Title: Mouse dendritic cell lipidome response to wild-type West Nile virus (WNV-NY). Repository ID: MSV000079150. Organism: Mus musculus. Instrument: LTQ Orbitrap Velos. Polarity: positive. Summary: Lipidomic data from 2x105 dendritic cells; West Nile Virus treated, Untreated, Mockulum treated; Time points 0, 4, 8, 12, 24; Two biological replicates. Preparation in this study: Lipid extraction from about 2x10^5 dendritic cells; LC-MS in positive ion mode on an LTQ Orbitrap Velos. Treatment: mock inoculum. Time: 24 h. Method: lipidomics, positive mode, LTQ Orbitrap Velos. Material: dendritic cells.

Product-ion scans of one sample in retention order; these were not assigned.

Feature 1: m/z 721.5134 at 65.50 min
184.039:100 703.741:75 397.380:57 694.762:25 676.632:23 649.579:20 464.213:19 451.406:15 702.865:14 185.122:14 479.509:13 675.747:13 580.535:13 283.330:11 574.630:10 437.483:10 605.663:10 380.392:9

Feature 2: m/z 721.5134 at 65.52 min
183.965:100 397.261:69 703.584:65 676.630:33 185.043:29 479.466:21 663.554:19 380.368:16 665.578:13 661.362:13 510.835:13 616.602:12 507.617:12 464.439:11 535.668:11 580.686:11 437.474:10 694.700:10

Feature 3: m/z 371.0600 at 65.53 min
328.941:100 194.969:26 258.193:23 244.263:19 272.234:19 286.281:18 300.275:16 259.144:15 294.904:15 352.924:14 355.047:13 230.194:12 314.355:11 243.183:10 350.419:10 216.128:10 229.222:9 257.304:9

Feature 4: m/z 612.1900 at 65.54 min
357.071:100 355.073:63 356.074:41 221.086:27 285.012:23 149.046:22 299.064:22 239.097:18 287.009:18 301.062:18 417.038:15 402.986:12 420.997:11 167.057:11 223.082:11 286.012:10 300.065:9 281.054:9

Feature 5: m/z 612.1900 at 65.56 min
357.050:100 355.041:55 356.061:36 579.125:8 556.347:6 280.993:5 373.154:5 221.016:4 555.338:4 595.371:3 282.981:3 371.090:3

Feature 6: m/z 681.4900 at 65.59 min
625.460:100 663.680:88 622.266:25 626.725:21 551.591:16 569.400:15 596.429:15 616.498:15 383.375:14 523.562:14 652.367:14 434.234:13 433.331:13 646.415:12 298.211:11 557.608:11 664.810:10 672.926:10

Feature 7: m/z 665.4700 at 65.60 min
609.413:100 608.518:29 553.376:14 552.413:8 610.218:4 607.695:3

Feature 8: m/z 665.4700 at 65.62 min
609.466:100 608.685:41 553.394:15 552.416:8 610.307:4 607.670:3

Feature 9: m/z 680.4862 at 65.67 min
624.443:100 662.747:65 368.919:43 651.346:38 652.291:35 433.154:28 283.261:23 665.018:21 663.910:20 535.666:17 434.023:17 369.705:16 538.534:15 626.952:14 461.441:14 621.406:14 615.211:14 418.190:13

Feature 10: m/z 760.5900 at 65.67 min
184.075:100 314.308:11

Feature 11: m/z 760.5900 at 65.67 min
184.021:100 314.379:9 315.336:3 508.011:3

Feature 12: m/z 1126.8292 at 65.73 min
1109.163:100 463.491:92 1043.705:88 498.586:68 1090.387:66 1057.647:66 710.547:60 572.653:60 791.495:58 464.513:56 903.838:56 1054.758:43 1068.922:40 493.590:36 741.726:33 920.707:33 797.907:32 1092.210:31

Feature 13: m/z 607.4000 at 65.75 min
495.271:100 439.207:29 551.334:24 383.144:4

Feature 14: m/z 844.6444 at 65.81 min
182.192:100 184.075:42 788.352:9 551.317:8 732.277:6 495.255:6 225.194:4 161.131:3 250.022:3 382.042:3 568.346:3

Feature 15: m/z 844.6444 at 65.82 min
182.154:100 788.419:30 789.394:6 786.794:5 827.018:5 787.651:5 826.050:4 682.942:3

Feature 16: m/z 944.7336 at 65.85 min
859.774:100 926.977:60 927.845:43 885.872:22 530.600:19 824.726:16 756.764:16 900.769:16 883.377:16 782.894:16 827.021:15 902.329:15 664.922:14 917.030:14 695.257:14 843.031:13 761.911:13 864.893:13

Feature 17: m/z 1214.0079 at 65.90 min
551.518:100 1124.232:16 1178.962:12 1195.948:11 898.349:10 981.264:10 853.793:9 1108.280:9 1148.850:9 1041.904:9 1046.902:8 1156.161:8 573.946:7 798.957:7 1185.315:6 775.899:6 1152.694:6 1134.845:6

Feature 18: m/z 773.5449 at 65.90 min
328.324:100 184.075:86 773.543:14 185.079:11

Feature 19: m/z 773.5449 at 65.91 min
328.386:100 184.038:100 632.666:91 755.783:50 503.290:33 754.779:30 508.047:24 649.659:19 185.065:18 393.155:15 714.790:14 521.240:12 631.742:12 731.819:11 604.713:11 414.385:11 449.238:10 737.898:10

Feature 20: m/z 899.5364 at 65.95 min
843.402:100 787.339:19 731.271:9 495.244:8 675.212:7 197.226:6 827.608:6 438.187:6 291.898:5 462.900:5 385.738:5 149.925:5 164.077:5 222.901:5

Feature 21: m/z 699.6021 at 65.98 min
429.297:100 357.295:47 681.637:41 375.285:16 269.218:5 429.939:4

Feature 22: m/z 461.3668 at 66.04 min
289.238:100 141.096:71 303.166:71 155.136:59 99.134:43 321.208:43 307.218:40 443.413:24 148.959:15 302.332:11 444.424:8 167.113:6 193.198:3

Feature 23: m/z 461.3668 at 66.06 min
289.176:100 303.118:93 141.106:64 155.204:58 321.277:40 307.154:39 149.066:14 83.096:5 288.107:4 444.381:4 417.504:4 290.042:3

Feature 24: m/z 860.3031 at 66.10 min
314.286:100 608.038:43 315.269:10 268.263:8 620.105:5

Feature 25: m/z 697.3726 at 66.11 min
323.279:100 680.288:74 340.002:25 305.283:19 679.235:8 641.526:8

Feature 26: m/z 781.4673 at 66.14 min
407.430:100 389.393:46 764.460:27 640.638:21 340.004:14 763.785:11 762.809:8 721.656:6 639.682:5 393.407:3 390.365:3

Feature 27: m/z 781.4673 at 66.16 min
407.353:100 389.381:37 764.451:21 640.604:19 340.048:18 763.812:9 762.859:5 721.594:5 639.679:4 722.592:3

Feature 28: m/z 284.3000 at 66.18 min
267.217:100 158.147:30 266.279:27 256.284:24 165.158:6 247.225:6 228.202:5 88.115:5 248.312:4 102.119:4 242.280:4

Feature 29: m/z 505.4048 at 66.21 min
487.550:100 488.385:41 455.555:8 460.450:7 431.350:7 166.148:7 489.412:6 207.266:6 405.261:6 192.943:5 391.457:5 456.458:5 255.283:5 276.329:5 227.108:5 486.365:5 422.438:5 179.182:5

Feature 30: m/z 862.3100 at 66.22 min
315.312:100 314.309:53 862.310:46 316.315:20 104.072:3

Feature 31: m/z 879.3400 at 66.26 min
685.552:100 830.325:35 861.850:21 862.710:19 643.473:18 451.472:16 479.377:16 767.235:13 579.681:11 311.310:11 822.786:9 844.185:9 551.432:9 860.653:9 797.711:8 297.176:8 806.936:8 606.524:7

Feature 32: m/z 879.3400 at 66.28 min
685.525:100 861.798:47 830.155:41 579.492:19 605.688:12 862.583:11 737.197:11 778.786:10 823.378:10 437.494:9 691.870:8 620.813:8 312.228:8 802.697:7 395.447:7 608.170:6 836.004:6 580.621:6

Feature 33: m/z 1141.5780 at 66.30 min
478.175:100 1111.383:100 1068.817:99 1060.147:76 514.349:74 834.569:52 515.245:52 312.276:50 722.684:49 804.867:46 581.600:43 381.371:43 1064.713:40 415.227:38 670.564:37 934.170:36 487.183:35 1106.454:35

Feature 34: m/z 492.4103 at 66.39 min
282.285:100 228.213:53 447.325:33 474.508:24 265.248:9 283.025:5 247.227:3

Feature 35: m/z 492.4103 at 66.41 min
282.278:100 228.238:55 447.363:26 474.535:26 265.255:9 282.941:5 247.232:5

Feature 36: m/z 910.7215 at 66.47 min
892.822:100 657.441:46 851.825:45 488.968:45 847.886:42 656.673:34 863.806:32 703.357:31 728.382:31 845.549:31 833.892:30 483.407:29 541.448:24 727.716:24 890.221:23 850.726:23 836.785:22 654.625:20

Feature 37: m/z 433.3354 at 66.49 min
275.070:100 289.214:97 141.044:75 415.393:65 127.081:64 377.072:42 293.142:40 307.215:33 149.085:28 320.979:21 416.350:21 99.009:14 322.990:12 279.184:6 210.967:5 321.987:4 140.158:4 387.467:4

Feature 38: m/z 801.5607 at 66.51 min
219.132:100 784.603:29 184.014:24 783.835:16 203.110:11 728.514:9 782.840:6 185.078:5

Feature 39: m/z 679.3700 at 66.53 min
661.594:100 662.491:38 623.648:33 409.446:32 652.602:12 609.675:12 621.632:11 507.605:10 565.551:9 616.245:9 569.833:8 365.370:7 493.822:7 581.405:6 511.118:6 394.985:6 549.615:6 419.466:6

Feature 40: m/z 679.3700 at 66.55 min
661.599:100 662.563:83 409.408:44 423.460:38 623.319:26 607.535:26 311.377:20 621.674:13 507.612:12 657.012:12 301.346:11 469.500:11 550.721:10 624.572:10 645.651:9 309.259:9 553.478:8 373.421:8

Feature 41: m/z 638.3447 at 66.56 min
311.297:100 283.266:97 582.251:92 526.188:27 581.248:16 393.090:10 394.094:8 525.187:6

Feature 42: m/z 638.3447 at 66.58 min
582.300:100 580.682:54 311.281:43 283.256:31 621.487:31 581.316:16 620.786:10 451.544:8 593.620:5 579.766:4 526.298:4 565.638:4 583.315:4 579.044:3 619.692:3

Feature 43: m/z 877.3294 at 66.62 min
860.102:100 283.309:92 858.922:48 860.819:40 603.753:37 842.457:34 605.792:34 821.066:33 583.527:29 576.201:24 817.954:24 311.357:23 824.688:23 638.539:21 802.866:17 517.583:17 271.157:17 633.537:17

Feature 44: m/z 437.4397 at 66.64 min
383.412:100 363.394:14 365.366:5 345.377:4

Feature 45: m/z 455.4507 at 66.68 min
437.360:100 438.463:24 383.448:21 395.327:10 420.058:8 329.322:7 286.757:5 397.377:5 125.046:5 264.227:4 367.340:4 311.366:4 414.219:4 185.114:4 423.508:3 314.381:3 399.430:3

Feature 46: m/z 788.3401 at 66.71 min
788.340:100 342.340:81 184.075:43 508.025:3 185.079:3

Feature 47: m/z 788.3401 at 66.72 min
342.338:100 184.054:65 508.043:28 296.313:13 185.030:8 731.406:8 732.385:8 520.096:5 343.425:5 770.738:4

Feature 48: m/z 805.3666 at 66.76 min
788.169:100 770.537:17 772.099:12 747.805:12 392.370:11 367.276:10 746.626:10 760.475:9 786.765:8 745.573:7 789.046:7 493.382:7 663.668:6 676.535:6 194.961:5 325.233:5 726.769:5 520.419:4

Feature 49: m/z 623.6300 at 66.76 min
117.011:100 417.162:42 361.100:29 282.282:22 327.339:21 310.312:21 353.190:21 165.033:18 435.164:18 299.309:17 434.161:16 387.151:13 159.022:11 309.329:11 511.196:11 215.085:9 323.180:9 147.022:9

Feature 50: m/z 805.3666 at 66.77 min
788.231:100 786.892:29 745.667:23 752.580:22 770.521:21 789.105:15 339.389:10 353.406:8 754.150:7 507.449:7 747.960:7 772.188:7 550.991:6 756.274:6 664.671:6 548.578:6 465.403:6 392.337:6

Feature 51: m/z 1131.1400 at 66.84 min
566.678:100 565.775:37 1113.066:14 1114.255:13 982.093:12 1054.799:11 1005.865:10 685.683:10 580.489:9 970.060:8 876.070:8 972.607:8 861.869:8 759.614:8 945.799:8 690.799:7 885.518:7 743.619:7

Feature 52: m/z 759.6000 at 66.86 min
195.038:100 116.969:30 184.075:21 314.308:9

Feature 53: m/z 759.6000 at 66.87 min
194.973:100 565.578:56 184.067:13 314.322:8 741.861:6

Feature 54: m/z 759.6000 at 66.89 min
194.943:100 565.664:49 183.960:12 314.308:7 741.776:6 504.117:4 280.966:4 565.009:3

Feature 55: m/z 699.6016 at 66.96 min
429.314:100 681.563:46 357.257:43 375.313:13 269.317:4 385.305:3 411.372:3

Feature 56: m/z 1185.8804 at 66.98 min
621.666:100 565.783:90 1148.023:81 1130.424:54 1100.546:51 968.862:50 1167.173:49 1073.037:41 1167.958:39 1163.623:38 1089.444:35 1125.267:33 1039.610:31 1128.376:31 855.256:30 1140.564:29 740.671:27 1150.613:24

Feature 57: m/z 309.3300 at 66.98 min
309.329:100 309.272:1 309.255:1 309.239:1 309.386:1 309.286:1

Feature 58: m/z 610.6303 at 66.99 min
355.073:100 285.012:91 299.064:53 149.046:47 221.086:45 239.097:38 283.265:26 400.989:23 418.999:23 281.053:20 167.057:15 344.978:15 356.075:13 286.014:10 225.044:8 311.297:7 376.988:7 375.989:6

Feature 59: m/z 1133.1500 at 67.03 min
1117.875:100 1117.041:82 1116.356:66 686.480:57 715.581:54 355.436:50 968.035:50 1088.901:46 719.865:45 619.497:44 499.529:42 842.570:41 1001.634:41 469.499:40 531.691:37 566.871:37 581.850:31 774.439:31

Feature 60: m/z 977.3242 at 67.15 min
921.547:100 535.569:87 959.215:55 959.989:51 947.454:50 919.882:44 751.148:33 451.818:30 457.149:28 647.521:27 914.946:26 771.713:25 872.205:23 941.710:23 724.779:23 709.668:20 590.504:20 879.742:20
